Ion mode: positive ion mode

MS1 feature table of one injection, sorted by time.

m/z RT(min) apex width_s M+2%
138.983 6.93 6.1e0 3 -
101.073 6.93 5.1e0 4 -
147.978 6.94 5.1e0 3 -
143.963 6.97 1.1e1 6 -
139.990 6.98 1.5e1 5 -
186.956 6.99 4.3e1 4 -
154.992 7.00 2.0e1 4 -
102.091 7.01 1.0e1 6 -
115.965 7.04 2.0e1 16 -
116.968 7.04 5.1e0 4 -
497.140 7.04 3.8e1 2 -
158.007 7.05 2.9e1 6 -
391.294 7.05 5.1e0 5 -
199.992 7.05 5.1e0 4 -
154.990 7.06 1.7e1 2 -
112.956 7.06 1.3e1 4 -
149.948 7.06 8.1e0 3 -
111.983 7.09 2.7e1 6 -
156.971 7.09 1.4e1 4 -
141.959 7.10 5.0e1 14 -
330.069 7.10 1.8e1 3 -
241.881 7.10 1.4e1 8 -
159.963 7.11 1.3e1 2 -
139.988 7.12 1.6e1 11 -
130.008 7.12 1.6e1 6 -
102.013 7.12 1.3e1 5 -
307.087 7.15 4.3e1 5 -
133.102 7.15 2.1e1 4 -
374.293 7.16 4.1e1 4 -
708.372 7.16 1.5e1 4 -
117.962 7.16 9.9e0 3 -
335.174 7.16 5.6e0 3 -
102.098 7.16 4.2e0 5 -
177.126 7.17 3.2e1 5 -
367.181 7.17 2.7e1 4 -
213.151 7.17 2.4e1 5 -
130.012 7.17 1.6e1 2 -
135.118 7.17 1.5e1 4 -
167.146 7.17 1.2e1 3 -
149.131 7.18 5.1e1 4 -
159.117 7.18 2.4e1 5 -
346.255 7.18 1.7e1 3 -
399.194 7.18 8.9e0 4 -
143.960 7.19 1.2e1 5 -
109.105 7.19 5.0e0 4 -
208.938 7.20 5.1e0 4 -
1461.855 7.21 6.1e0 5 -
112.519 7.21 4.9e0 4 -
497.139 7.22 2.3e1 5 -
113.019 7.22 1.1e1 2 -
142.961 7.23 8.0e0 5 -
117.962 7.24 7.1e0 7 -
159.970 7.25 1.9e1 7 -
154.998 7.25 1.7e1 3 -
144.982 7.25 6.1e0 2 -
182.975 7.26 1.8e1 7 -
100.507 7.26 1.5e1 6 -
111.520 7.26 1.2e1 10 -
124.953 7.26 4.1e0 5 -
158.001 7.27 2.5e1 3 -
111.983 7.28 3.3e1 9 -
208.946 7.28 8.1e0 5 -
102.010 7.28 7.1e0 6 -
186.960 7.30 4.9e1 3 -
102.024 7.31 1.3e1 5 -
115.967 7.31 1.9e1 7 -
100.011 7.31 6.1e0 5 -
154.993 7.32 2.1e1 5 -
112.518 7.34 9.0e0 4 -
110.019 7.35 2.4e1 40 -
159.966 7.36 2.1e1 6 -
236.940 7.36 7.1e0 3 -
102.509 7.36 5.1e0 3 -
143.960 7.37 1.3e1 11 -
126.958 7.37 8.4e0 3 -
111.988 7.39 2.9e1 5 -
145.930 7.41 1.5e1 5 -
158.002 7.43 3.1e1 11 -
102.014 7.43 1.1e1 6 -
171.996 7.44 1.7e1 9 -
102.092 7.44 6.1e0 3 -
115.963 7.45 1.6e1 4 -
143.955 7.45 9.1e0 6 -
275.889 7.45 7.1e0 6 -
199.984 7.46 8.1e0 5 -
149.948 7.47 6.1e0 6 -
117.934 7.48 6.2e0 6 -
113.016 7.48 1.0e1 5 -
467.275 7.48 9.1e0 3 -
140.995 7.48 9.1e0 4 -
111.981 7.49 2.6e1 12 -
130.010 7.49 1.8e1 12 -
241.888 7.49 1.5e1 4 -
145.958 7.49 7.7e0 4 -
141.962 7.50 5.1e1 33 -
186.961 7.50 4.8e1 4 -
169.978 7.51 1.8e1 11 -
127.970 7.51 6.3e0 4 -
126.952 7.52 7.1e0 5 -
165.128 7.53 3.8e1 4 -
139.988 7.53 1.8e1 9 -
111.518 7.53 8.5e0 3 -
101.508 7.53 4.1e0 3 -
147.117 7.54 2.9e1 4 -
128.950 7.56 4.5e1 4 -
285.061 7.56 1.4e1 3 -
485.273 7.56 7.1e0 4 -
123.119 7.56 7.1e0 4 -
159.970 7.57 1.3e1 10 -
169.982 7.57 1.3e1 5 -
111.985 7.58 2.3e1 6 -
719.404 7.59 4.9e1 3 -
1097.557 7.59 2.7e1 3 -
390.171 7.59 1.4e1 3 -
175.072 7.59 6.1e0 5 -
683.470 7.59 2.7e1 4 -
135.117 7.59 2.6e1 4 -
696.384 7.59 1.6e1 4 -
383.183 7.59 1.2e1 4 -
140.993 7.59 9.1e0 5 -
102.090 7.59 7.1e0 4 -
599.159 7.59 6.1e0 4 -
769.286 7.59 5.7e0 5 -
213.151 7.60 5.0e1 5 -
685.446 7.60 4.8e1 4 -
507.366 7.60 3.9e1 3 -
133.098 7.60 1.6e1 6 -
125.095 7.60 1.3e1 3 -
667.206 7.60 8.1e0 4 -
159.115 7.61 4.6e1 4 -
112.016 7.63 4.0e1 54 -
102.014 7.63 1.4e1 9 -
115.967 7.64 1.5e1 3 -
165.127 7.64 2.0e1 3 -
111.980 7.64 1.6e1 4 -
158.005 7.65 2.8e1 7 -
143.040 7.66 8.1e0 4 -
115.971 7.67 1.8e1 4 -
111.518 7.67 9.4e0 7 -
139.991 7.69 1.1e1 3 -
137.992 7.69 6.1e0 5 -
121.101 7.70 1.4e1 3 -
156.969 7.70 1.2e1 5 -
109.100 7.70 8.9e0 5 -
485.238 7.70 4.7e1 4 -
267.118 7.70 2.6e1 6 -
137.136 7.70 2.1e1 5 -
143.961 7.70 1.7e1 5 -
467.279 7.70 1.4e1 4 -
369.007 7.70 9.4e0 4 -
537.138 7.70 8.1e0 4 -
111.082 7.70 4.3e0 4 -
115.073 7.71 7.4e0 3 -
107.085 7.71 7.1e0 2 -
133.104 7.72 2.5e1 5 -
121.104 7.72 1.3e1 2 -
102.008 7.72 7.8e0 4 -
101.070 7.72 6.1e0 5 -
105.070 7.73 1.7e1 4 -
139.987 7.73 1.6e1 5 -
215.165 7.73 9.4e0 3 -
124.967 7.73 5.1e0 5 -
100.011 7.75 7.1e0 8 -
111.516 7.76 1.1e1 10 -
137.988 7.76 7.1e0 6 -
449.267 7.76 5.1e0 5 -
112.959 7.78 1.7e1 4 -
100.510 7.78 1.7e1 12 -
165.985 7.79 9.1e0 7 -
140.992 7.79 6.1e0 3 -
100.017 7.81 6.1e0 6 -
171.997 7.81 1.2e1 3 -
171.149 7.81 5.1e0 2 -
113.013 7.82 8.1e0 9 -
115.966 7.83 2.1e1 11 -
110.520 7.83 6.1e0 7 -
117.958 7.84 8.4e0 4 -
143.037 7.85 8.1e0 5 -
169.977 7.86 2.0e1 5 -
112.957 7.87 1.6e1 6 -
153.980 7.88 6.1e0 3 -
158.001 7.89 3.0e1 14 -
185.990 7.90 5.1e0 4 -
130.006 7.91 1.7e1 10 -
115.960 7.92 1.3e1 3 -
113.016 7.92 8.1e0 3 -
602.339 7.92 7.1e0 4 -
682.245 7.92 6.1e0 3 -
111.985 7.92 2.3e1 10 -
112.519 7.92 9.8e0 11 -
156.963 7.92 9.7e0 2 -
100.008 7.94 5.4e0 3 -
638.230 7.95 3.6e1 4 -
299.236 7.95 1.0e1 3 -
313.278 7.96 5.1e0 4 -
567.314 7.97 4.8e1 5 -
100.507 7.97 2.1e1 13 -
145.962 7.97 6.4e0 4 -
171.992 7.97 1.7e1 4 -
511.240 7.97 5.1e0 6 -
636.216 7.98 9.1e0 5 -
100.012 7.98 6.1e0 4 -
201.005 7.98 5.1e0 3 -
158.004 7.99 3.2e1 6 -
115.964 7.99 1.9e1 3 -
130.010 7.99 1.9e1 4 -
147.970 8.00 4.1e0 5 -
139.989 8.02 1.9e1 5 -
114.979 8.02 9.1e0 5 -
111.979 8.03 1.7e1 4 -
113.015 8.03 7.1e0 6 -
100.511 8.04 1.9e1 3 -
171.996 8.05 1.1e1 2 -
100.008 8.06 7.1e0 4 -
178.998 8.07 5.1e0 4 -
137.980 8.08 6.1e0 5 -
154.992 8.08 2.0e1 6 -
143.964 8.08 1.4e1 4 -
147.971 8.09 6.0e0 4 -
141.960 8.10 5.0e1 14 -
111.516 8.11 1.6e1 5 -
148.970 8.11 7.2e0 4 -
102.016 8.12 1.3e1 4 -
156.973 8.13 1.4e1 4 -
140.955 8.13 5.2e0 5 -
112.961 8.13 1.4e1 3 -
110.520 8.13 7.1e0 6 -
149.022 8.14 1.2e1 7 -
143.037 8.14 8.1e0 5 -
153.980 8.14 7.1e0 6 -
111.979 8.15 2.3e1 4 -
147.965 8.15 6.1e0 2 -
113.012 8.16 1.1e1 3 -
303.880 8.17 1.2e1 3 -
158.003 8.18 3.3e1 13 -
141.001 8.18 9.1e0 8 -
145.929 8.19 1.7e1 3 -
159.959 8.19 1.2e1 5 -
125.970 8.19 6.1e0 4 -
449.247 8.20 6.2e0 7 -
158.006 8.22 2.8e1 6 -
142.978 8.22 7.1e0 3 -
165.993 8.23 8.2e0 6 -
250.176 8.23 7.1e0 4 -
228.193 8.24 3.2e1 3 -
100.011 8.24 9.1e0 5 -
467.282 8.24 7.1e0 5 -
184.982 8.24 1.2e1 6 -
137.986 8.24 7.1e0 4 -
243.885 8.24 6.1e0 7 -
141.963 8.25 5.0e1 6 -
139.986 8.25 2.4e1 3 -
171.993 8.25 1.6e1 8 -
236.934 8.25 8.1e0 6 -
116.978 8.28 6.1e0 3 -
112.520 8.29 6.3e0 3 -
110.018 8.31 2.7e1 39 -
100.510 8.31 1.6e1 8 -
211.171 8.31 1.2e1 3 -
140.956 8.31 9.1e0 5 -
117.933 8.32 7.1e0 4 -
130.006 8.33 1.8e1 20 -
303.878 8.33 9.1e0 5 -
193.150 8.34 1.0e1 7 -
110.523 8.34 5.1e0 6 -
143.965 8.36 1.3e1 4 -
143.038 8.37 1.4e1 4 -
236.940 8.37 8.1e0 4 -
158.004 8.39 3.3e1 4 -
159.966 8.39 1.5e1 4 -
114.970 8.40 1.0e1 5 -
101.065 8.40 5.1e0 4 -
204.979 8.41 5.1e0 5 -
149.018 8.41 5.1e0 4 -
169.978 8.42 2.2e1 7 -
116.976 8.43 6.1e0 10 -
187.960 8.43 5.1e0 4 -
158.002 8.44 3.2e1 9 -
158.006 8.46 3.4e1 4 -
171.995 8.46 1.9e1 4 -
547.289 8.46 8.1e0 5 -
112.956 8.47 1.6e1 13 -
184.985 8.47 1.4e1 6 -
110.018 8.50 3.7e1 19 -
102.014 8.50 1.4e1 7 -
110.519 8.52 6.1e0 6 -
115.966 8.52 3.1e1 6 -
111.519 8.52 1.6e1 10 -
274.860 8.52 7.1e0 2 -
127.971 8.53 7.1e0 5 -
149.949 8.53 6.1e0 6 -
112.516 8.54 1.1e1 8 -
147.966 8.54 5.1e0 10 -
159.964 8.55 1.4e1 5 -
113.016 8.55 8.1e0 5 -
265.110 8.56 1.1e1 3 -
101.010 8.57 5.1e0 3 -
144.976 8.59 7.1e0 3 -
158.006 8.60 2.7e1 8 -
139.026 8.61 6.1e0 5 -
117.963 8.63 1.2e1 6 -
182.981 8.65 1.4e1 4 -
145.929 8.65 1.2e1 4 -
149.954 8.65 6.1e0 4 -
171.997 8.66 1.7e1 4 -
467.283 8.67 1.4e1 5 -
147.968 8.67 5.1e0 3 -
143.958 8.68 1.6e1 6 -
275.891 8.68 6.1e0 6 -
180.980 8.68 5.1e0 4 -
100.509 8.68 2.2e1 23 -
127.965 8.68 6.1e0 5 -
186.959 8.69 4.8e1 4 -
154.995 8.72 2.2e1 5 -
111.981 8.74 1.9e1 9 -
137.991 8.74 8.5e0 3 -
164.004 8.74 5.1e0 3 -
186.956 8.74 4.7e1 4 -
128.953 8.75 4.9e1 4 -
112.518 8.75 1.1e1 10 -
110.019 8.76 3.0e1 3 -
100.013 8.76 7.1e0 5 -
274.274 8.78 1.8e1 5 -
114.967 8.78 1.1e1 6 -
186.960 8.79 5.0e1 3 -
110.520 8.79 8.1e0 5 -
243.887 8.79 5.1e0 5 -
139.985 8.79 2.3e1 9 -
241.882 8.79 1.7e1 5 -
102.012 8.79 1.2e1 10 -
130.010 8.80 2.2e1 7 -
110.016 8.81 2.9e1 5 -
154.988 8.82 1.9e1 7 -
182.977 8.82 1.7e1 5 -
223.983 8.82 9.1e0 6 -
186.956 8.83 4.9e1 2 -
117.965 8.84 8.1e0 9 -
127.964 8.84 5.1e0 5 -
159.965 8.85 1.5e1 19 -
145.958 8.85 1.0e1 4 -
343.281 8.85 6.1e0 4 -
110.019 8.88 3.1e1 3 -
182.972 8.88 1.4e1 3 -
100.009 8.88 5.1e0 9 -
154.991 8.89 2.0e1 8 -
140.998 8.90 1.0e1 3 -
213.887 8.90 5.1e0 4 -
101.506 8.90 4.7e0 5 -
139.986 8.90 2.3e1 6 -
243.882 8.90 6.1e0 9 -
156.963 8.91 1.5e1 8 -
184.981 8.92 2.1e1 3 -
171.992 8.92 1.4e1 9 -
158.000 8.93 3.4e1 8 -
102.015 8.93 1.2e1 5 -
186.957 8.94 4.6e1 4 -
143.042 8.94 8.2e0 5 -
110.020 8.95 2.6e1 5 -
146.983 8.95 5.1e0 4 -
130.007 8.96 1.7e1 6 -
258.894 8.96 1.1e1 4 -
163.987 8.96 6.1e0 5 -
143.961 8.96 1.5e1 6 -
259.887 8.96 6.1e0 5 -
171.997 8.97 1.8e1 3 -
184.993 8.97 1.2e1 5 -
275.889 8.97 9.1e0 5 -
113.016 8.98 1.3e1 5 -
117.968 8.98 1.1e1 3 -
101.072 8.98 8.1e0 4 -
313.272 8.98 5.1e0 7 -
142.990 8.98 4.5e0 5 -
139.989 8.99 2.2e1 4 -
111.519 8.99 1.8e1 7 -
223.996 8.99 1.0e1 7 -
138.979 8.99 6.1e0 4 -
109.986 8.99 4.1e0 4 -
114.969 9.00 1.2e1 4 -
236.933 9.01 7.1e0 4 -
112.960 9.02 1.8e1 10 -
145.928 9.02 1.2e1 3 -
137.980 9.03 9.1e0 4 -
241.886 9.04 1.6e1 6 -
275.885 9.06 6.1e0 3 -
485.275 9.08 6.1e0 4 -
112.516 9.09 9.1e0 9 -
268.136 9.09 5.1e0 4 -
128.955 9.10 4.6e1 6 -
101.071 9.11 1.0e1 6 -
141.006 9.11 6.7e0 4 -
417.229 9.11 6.1e0 3 -
223.046 9.12 9.1e0 4 -
273.026 9.12 6.1e0 4 -
467.234 9.12 3.1e1 2 -
790.373 9.13 5.0e1 4 -
281.098 9.13 4.0e1 3 -
410.163 9.13 3.6e1 5 -
369.170 9.13 3.2e1 4 -
488.120 9.13 1.0e1 5 -
425.131 9.14 4.2e1 5 -
